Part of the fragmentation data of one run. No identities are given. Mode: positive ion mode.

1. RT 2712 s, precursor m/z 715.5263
**TALL [above 30% of base peak]** 715.528
**MEDIUM [10-30%]** 59.050, 67.042, 435.289
**SHORT [below 10%]** 89.061, 90.977, 101.060, 209.133, 308.863, 377.283, 526.307, 581.363, 696.502, 700.504

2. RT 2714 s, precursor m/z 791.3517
**TALL [above 30% of base peak]** 59.050, 350.986
**MEDIUM [10-30%]** 272.982, 274.979, 348.991, 463.355
**SHORT [below 10%]** 90.977, 265.955, 349.993, 507.062

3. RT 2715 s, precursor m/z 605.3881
**TALL [above 30% of base peak]** 605.388
**SHORT [below 10%]** 90.977, 280.263, 364.781, 397.279, 434.953, 482.942

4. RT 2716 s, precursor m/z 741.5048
**TALL [above 30% of base peak]** 301.141
**MEDIUM [10-30%]** 90.977
**SHORT [below 10%]** 59.050, 107.110, 184.073, 195.003, 245.128, 302.146, 500.478

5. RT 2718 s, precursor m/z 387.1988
**TALL [above 30% of base peak]** 274.953, 287.146, 387.197
**MEDIUM [10-30%]** 149.023, 212.952, 247.094, 256.942, 263.089
**SHORT [below 10%]** 57.071, 59.050, 60.082, 90.977, 292.964, 321.141

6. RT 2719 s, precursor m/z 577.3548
**TALL [above 30% of base peak]** 577.352
**SHORT [below 10%]** 71.086, 89.059, 90.977, 224.009, 239.930, 272.872, 381.345, 389.801, 463.351, 487.322, 497.276, 505.325, 507.369

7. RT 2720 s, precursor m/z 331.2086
**TALL [above 30% of base peak]** 269.267, 331.209
**MEDIUM [10-30%]** 98.985, 258.877, 268.263, 270.270, 302.867
**SHORT [below 10%]** 240.867, 284.856, 303.867

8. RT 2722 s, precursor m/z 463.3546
**TALL [above 30% of base peak]** 463.355
**SHORT [below 10%]** 57.071, 86.097, 90.977, 185.115

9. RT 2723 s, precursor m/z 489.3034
**TALL [above 30% of base peak]** 489.301
**SHORT [below 10%]** 66.960, 90.977, 270.877, 272.872, 334.805, 336.802, 338.800, 340.797, 362.783, 364.778, 366.776, 409.229, 445.266

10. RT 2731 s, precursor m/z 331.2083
**TALL [above 30% of base peak]** 269.267, 331.209
**MEDIUM [10-30%]** 98.985, 258.877, 268.263, 270.270, 302.867
**SHORT [below 10%]** 240.866, 259.878, 284.856, 303.868

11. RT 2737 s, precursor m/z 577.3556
**TALL [above 30% of base peak]** 577.352
**SHORT [below 10%]** 57.071, 59.050, 69.999, 90.977, 112.027, 160.196, 302.867, 403.231, 497.284, 505.336

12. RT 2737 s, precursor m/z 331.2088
**TALL [above 30% of base peak]** 269.267, 331.209
**MEDIUM [10-30%]** 98.985, 258.877, 268.263, 270.270, 302.867
**SHORT [below 10%]** 176.989, 240.867, 259.879, 284.856, 303.867

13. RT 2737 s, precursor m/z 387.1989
**TALL [above 30% of base peak]** 274.953, 287.146, 387.197
**MEDIUM [10-30%]** 149.023, 212.953, 247.094, 256.941, 263.089
**SHORT [below 10%]** 57.071, 60.082, 90.977, 191.032, 230.964, 321.140

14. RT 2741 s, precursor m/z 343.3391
**TALL [above 30% of base peak]** 91.058, 93.037, 282.243
**MEDIUM [10-30%]** 75.027, 77.042, 105.073, 282.279
**SHORT [below 10%]** 73.047, 119.089, 208.877, 270.876, 274.872, 283.246, 333.249

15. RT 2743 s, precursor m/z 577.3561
**TALL [above 30% of base peak]** 577.352
**SHORT [below 10%]** 58.025, 90.977, 91.057, 114.062, 156.068, 272.872, 290.246, 300.867, 331.060, 452.828, 487.324, 497.276, 505.330

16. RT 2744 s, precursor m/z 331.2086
**TALL [above 30% of base peak]** 269.267, 331.209
**MEDIUM [10-30%]** 98.985, 258.877, 268.263, 270.270, 302.867
**SHORT [below 10%]** 240.866, 284.856, 303.868

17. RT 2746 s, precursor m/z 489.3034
**TALL [above 30% of base peak]** 489.301
**SHORT [below 10%]** 272.874, 318.315, 334.805, 336.804, 338.798, 340.798, 362.783, 363.782, 364.781, 366.777, 377.184, 409.228, 431.178

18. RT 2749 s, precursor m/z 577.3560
**TALL [above 30% of base peak]** 577.353
**SHORT [below 10%]** 90.977, 118.848, 210.001, 256.876, 272.873, 414.262, 458.240, 497.276, 505.325

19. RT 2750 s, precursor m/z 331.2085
**TALL [above 30% of base peak]** 269.267, 331.209
**MEDIUM [10-30%]** 98.985, 258.877, 268.263, 270.270, 302.867
**SHORT [below 10%]** 178.865, 240.867, 259.877, 284.856, 303.867

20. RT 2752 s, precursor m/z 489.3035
**TALL [above 30% of base peak]** 489.301
**SHORT [below 10%]** 90.977, 270.876, 272.873, 318.313, 334.803, 336.802, 337.803, 338.799, 340.798, 362.781, 364.778, 366.775, 409.230

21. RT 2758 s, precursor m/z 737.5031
**TALL [above 30% of base peak]** 737.503
**MEDIUM [10-30%]** 67.087
**SHORT [below 10%]** 59.050, 90.977, 105.946, 387.226, 461.707, 730.648

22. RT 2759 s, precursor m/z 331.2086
**TALL [above 30% of base peak]** 269.267, 331.209
**MEDIUM [10-30%]** 98.985, 258.877, 268.263, 270.270, 302.867
**SHORT [below 10%]** 176.989, 240.866, 259.877, 284.856, 303.867

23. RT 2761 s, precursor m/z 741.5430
**TALL [above 30% of base peak]** 741.547
**MEDIUM [10-30%]** 90.977
**SHORT [below 10%]** 59.050, 80.948, 102.961, 180.061, 184.073, 195.002, 214.869, 271.830, 301.141, 435.287, 663.589, 726.521

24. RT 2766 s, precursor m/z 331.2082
**TALL [above 30% of base peak]** 269.267, 331.209
**MEDIUM [10-30%]** 98.985, 258.877, 268.263, 270.270, 302.867
**SHORT [below 10%]** 176.989, 178.866, 240.866, 259.878, 284.856, 303.867

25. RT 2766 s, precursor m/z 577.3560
**TALL [above 30% of base peak]** 577.352
**MEDIUM [10-30%]** 67.040
**SHORT [below 10%]** 90.977, 218.900, 245.887, 259.121, 272.873, 300.868, 302.868, 465.257, 487.324, 497.278, 501.782, 512.291

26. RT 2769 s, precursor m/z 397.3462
**TALL [above 30% of base peak]** 69.071, 81.070, 95.086, 109.102, 111.117, 121.101, 201.164, 215.179, 227.180, 245.190, 311.237, 379.336, 381.316, 397.345

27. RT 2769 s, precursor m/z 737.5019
**TALL [above 30% of base peak]** 737.503
**MEDIUM [10-30%]** 90.977
**SHORT [below 10%]** 59.050, 89.061, 280.866, 374.391, 456.928, 491.173, 534.580, 586.838

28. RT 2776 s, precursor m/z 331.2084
**TALL [above 30% of base peak]** 269.267, 331.209
**MEDIUM [10-30%]** 98.985, 258.877, 268.263, 270.270, 302.867
**SHORT [below 10%]** 178.866, 240.866, 259.877, 284.856, 303.867

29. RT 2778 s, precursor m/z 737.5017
**TALL [above 30% of base peak]** 737.503
**SHORT [below 10%]** 59.050, 90.977, 92.124, 164.923, 184.074, 238.935, 550.778

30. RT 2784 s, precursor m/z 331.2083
**TALL [above 30% of base peak]** 269.267, 331.209
**MEDIUM [10-30%]** 98.985, 258.877, 268.263, 270.270, 302.867
**SHORT [below 10%]** 176.989, 240.867, 284.856, 303.868

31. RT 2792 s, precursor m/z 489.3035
**TALL [above 30% of base peak]** 489.301
**SHORT [below 10%]** 66.938, 66.942, 270.876, 272.872, 334.804, 336.804, 338.799, 340.796, 362.784, 364.778, 366.778, 409.229, 431.179

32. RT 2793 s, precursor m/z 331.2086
**TALL [above 30% of base peak]** 269.267, 331.209
**MEDIUM [10-30%]** 98.985, 258.877, 268.263, 270.270, 302.867
**SHORT [below 10%]** 240.867, 259.877, 284.856, 303.867

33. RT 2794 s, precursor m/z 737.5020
**TALL [above 30% of base peak]** 737.504
**MEDIUM [10-30%]** 67.036
**SHORT [below 10%]** 59.050, 80.948, 90.977, 123.095, 139.097, 184.074

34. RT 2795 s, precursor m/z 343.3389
**TALL [above 30% of base peak]** 91.058, 93.037, 282.243
**MEDIUM [10-30%]** 73.047, 75.027, 77.042, 105.073
**SHORT [below 10%]** 79.022, 119.089, 270.876, 274.872, 282.278, 283.246, 333.249

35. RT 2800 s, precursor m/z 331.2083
**TALL [above 30% of base peak]** 269.267, 331.209
**MEDIUM [10-30%]** 98.985, 258.877, 268.263, 270.270, 302.867
**SHORT [below 10%]** 240.866, 259.878, 284.856, 303.868

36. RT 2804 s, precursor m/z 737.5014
**TALL [above 30% of base peak]** 737.503
**SHORT [below 10%]** 52.051, 90.977, 132.019, 184.074

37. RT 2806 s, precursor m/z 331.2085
**TALL [above 30% of base peak]** 269.267, 331.209
**MEDIUM [10-30%]** 98.985, 258.877, 268.263, 270.270, 302.867
**SHORT [below 10%]** 240.866, 259.878, 284.856, 303.868

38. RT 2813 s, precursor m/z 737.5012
**TALL [above 30% of base peak]** 737.503
**MEDIUM [10-30%]** 90.977
**SHORT [below 10%]** 59.050, 61.931, 67.950, 71.007, 184.074, 248.795, 407.148, 455.832, 535.209

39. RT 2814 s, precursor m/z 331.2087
**TALL [above 30% of base peak]** 269.267, 331.209
**MEDIUM [10-30%]** 98.985, 258.877, 268.263, 270.270, 302.867
**SHORT [below 10%]** 240.867, 259.878, 284.856, 303.868

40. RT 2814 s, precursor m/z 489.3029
**TALL [above 30% of base peak]** 489.301
**MEDIUM [10-30%]** 471.304
**SHORT [below 10%]** 89.060, 90.977, 200.061, 272.873, 336.802, 338.798, 340.798, 362.780, 364.778, 366.776, 409.230, 472.307

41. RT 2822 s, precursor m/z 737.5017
**TALL [above 30% of base peak]** 737.503
**MEDIUM [10-30%]** 184.074
**SHORT [below 10%]** 57.034, 59.050, 90.977, 90.987, 95.086, 123.861, 140.847, 143.985, 161.822, 165.885, 544.503, 544.768

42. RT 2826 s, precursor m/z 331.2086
**TALL [above 30% of base peak]** 269.267, 331.209
**MEDIUM [10-30%]** 98.985, 258.877, 268.263, 270.270, 302.867
**SHORT [below 10%]** 240.866, 259.877, 284.856, 303.868

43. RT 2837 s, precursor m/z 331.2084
**TALL [above 30% of base peak]** 269.267, 331.209
**MEDIUM [10-30%]** 98.985, 258.877, 268.263, 270.270, 302.867
**SHORT [below 10%]** 178.866, 240.867, 259.878, 284.856, 303.868

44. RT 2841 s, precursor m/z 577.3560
**TALL [above 30% of base peak]** 577.353
**SHORT [below 10%]** 90.977, 149.129, 254.254, 290.243, 295.302, 300.866, 422.779, 497.282, 505.331

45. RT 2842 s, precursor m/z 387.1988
**TALL [above 30% of base peak]** 274.953, 287.146, 387.197
**MEDIUM [10-30%]** 149.023, 212.952, 247.094, 256.942, 263.089
**SHORT [below 10%]** 57.071, 59.050, 60.082, 69.071, 90.977, 321.142

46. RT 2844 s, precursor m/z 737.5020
**TALL [above 30% of base peak]** 737.506
**MEDIUM [10-30%]** 184.074
**SHORT [below 10%]** 59.050, 79.031, 90.977, 172.107, 416.227, 610.710

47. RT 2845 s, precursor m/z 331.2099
**TALL [above 30% of base peak]** 269.268, 331.210
**MEDIUM [10-30%]** 98.985, 258.878, 268.264, 270.271, 302.868
**SHORT [below 10%]** 240.867, 259.878, 284.857, 303.869

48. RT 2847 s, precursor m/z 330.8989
**TALL [above 30% of base peak]** 269.267
**MEDIUM [10-30%]** 98.985, 258.877, 268.263, 302.867
**SHORT [below 10%]** 240.867, 257.881, 270.270, 284.856, 301.871

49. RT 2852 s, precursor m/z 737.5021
**TALL [above 30% of base peak]** 737.503
**MEDIUM [10-30%]** 90.977, 184.073
**SHORT [below 10%]** 59.050, 79.891, 88.997, 128.912, 601.673

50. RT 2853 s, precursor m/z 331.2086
**TALL [above 30% of base peak]** 269.267, 331.209
**MEDIUM [10-30%]** 98.985, 258.877, 268.263, 270.270, 302.867
**SHORT [below 10%]** 240.866, 259.877, 284.856, 303.868

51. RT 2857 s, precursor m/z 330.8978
**TALL [above 30% of base peak]** 269.267
**MEDIUM [10-30%]** 98.985, 258.877, 268.263, 302.867
**SHORT [below 10%]** 240.866, 270.270, 284.856, 301.870

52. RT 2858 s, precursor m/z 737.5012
**TALL [above 30% of base peak]** 737.502
**MEDIUM [10-30%]** 67.088, 184.073
**SHORT [below 10%]** 54.065, 59.050, 80.948, 90.977, 191.890, 473.849, 574.450

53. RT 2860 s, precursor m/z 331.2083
**TALL [above 30% of base peak]** 269.267, 331.209
**MEDIUM [10-30%]** 98.985, 258.877, 268.264, 270.270, 302.867
**SHORT [below 10%]** 240.866, 259.878, 284.856, 303.867

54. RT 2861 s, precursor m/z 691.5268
**TALL [above 30% of base peak]** 691.528
**MEDIUM [10-30%]** 435.287
**SHORT [below 10%]** 59.050, 81.070, 90.977, 116.931, 126.141, 178.894, 220.883, 230.973, 523.294, 597.885, 676.505

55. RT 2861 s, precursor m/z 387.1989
**TALL [above 30% of base peak]** 274.953, 287.146, 387.197
**MEDIUM [10-30%]** 149.023, 212.952, 247.094, 256.942, 263.089
**SHORT [below 10%]** 90.977, 191.032, 230.963, 275.957, 292.963, 321.142

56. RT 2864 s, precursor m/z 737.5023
**TALL [above 30% of base peak]** 737.503
**MEDIUM [10-30%]** 184.074
**SHORT [below 10%]** 90.977, 153.092, 213.824, 219.166, 280.113, 405.462, 426.190

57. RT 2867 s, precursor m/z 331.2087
**TALL [above 30% of base peak]** 269.267, 331.209
**MEDIUM [10-30%]** 98.985, 258.877, 268.263, 270.270, 302.867
**SHORT [below 10%]** 240.867, 259.878, 284.856, 303.868

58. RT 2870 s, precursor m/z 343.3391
**TALL [above 30% of base peak]** 91.058, 93.037, 282.243
**MEDIUM [10-30%]** 75.027, 77.042, 105.073, 282.279
**SHORT [below 10%]** 57.071, 73.047, 119.089, 208.877, 270.876, 274.872, 283.246

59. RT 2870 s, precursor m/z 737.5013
**TALL [above 30% of base peak]** 737.504
**MEDIUM [10-30%]** 184.074
**SHORT [below 10%]** 55.903, 59.050, 80.949, 90.977, 485.673

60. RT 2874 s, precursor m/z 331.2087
**TALL [above 30% of base peak]** 269.267, 331.209
**MEDIUM [10-30%]** 98.985, 258.877, 268.263, 270.270, 302.867
**SHORT [below 10%]** 240.866, 259.878, 284.856, 303.867

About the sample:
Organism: Bathymodiolus childressi
Instrument: Q Exactive
Preparation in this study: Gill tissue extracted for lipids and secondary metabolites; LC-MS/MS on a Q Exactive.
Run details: material: gill tissue
Study: Bathymodiolus comp
